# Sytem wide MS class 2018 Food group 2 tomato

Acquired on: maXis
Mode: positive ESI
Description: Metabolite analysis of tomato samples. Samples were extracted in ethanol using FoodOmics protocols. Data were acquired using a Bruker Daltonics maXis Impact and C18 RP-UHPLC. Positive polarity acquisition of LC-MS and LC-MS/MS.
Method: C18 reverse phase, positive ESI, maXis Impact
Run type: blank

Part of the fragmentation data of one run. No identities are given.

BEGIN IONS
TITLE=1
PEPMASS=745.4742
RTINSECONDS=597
745.4755 999
148.9993 246
742.4910 228
742.9983 184
467.2513 152
489.2364 143
743.4888 125
195.0007 90
301.2101 83
621.4890 75
465.2326 73
302.2219 70
575.4966 61
216.9194 60
325.2151 60
346.7912 58
603.5466 55
END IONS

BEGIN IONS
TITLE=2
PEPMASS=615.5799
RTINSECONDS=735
615.5798 999
90.9795 41
317.8712 41
152.9662 33
216.9237 31
END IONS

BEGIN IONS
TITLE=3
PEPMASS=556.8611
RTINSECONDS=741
158.9636 999
226.9494 672
87.9765 415
END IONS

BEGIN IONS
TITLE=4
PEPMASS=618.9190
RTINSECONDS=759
540.0046 999
616.5779 321
615.5782 270
477.9893 237
295.8958 233
455.9875 222
158.9647 219
558.0156 219
475.9983 191
289.9401 182
END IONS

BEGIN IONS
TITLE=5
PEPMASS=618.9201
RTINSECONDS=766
540.0042 999
615.5790 429
558.0109 323
616.5762 306
477.9869 253
475.9963 233
368.9485 229
158.9662 202
289.9427 196
436.9466 185
331.9547 174
END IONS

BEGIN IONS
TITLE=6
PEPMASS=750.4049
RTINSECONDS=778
709.3808 999
710.3851 533
711.3796 457
712.3854 280
747.4915 121
149.0005 109
226.9504 71
623.4942 64
748.5070 52
625.5269 46
158.9640 42
408.9428 41
504.9350 41
601.5264 40
693.3455 40
368.9529 39
476.9244 39
544.9182 39
713.3846 39
END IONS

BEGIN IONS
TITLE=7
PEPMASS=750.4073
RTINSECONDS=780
709.3796 999
711.3842 614
710.3821 486
712.3837 195
148.9980 67
747.4869 62
748.4851 57
623.4975 46
216.9236 32
317.8809 31
226.9528 28
709.2741 28
295.8942 26
713.3843 25
408.9394 24
625.5068 24
END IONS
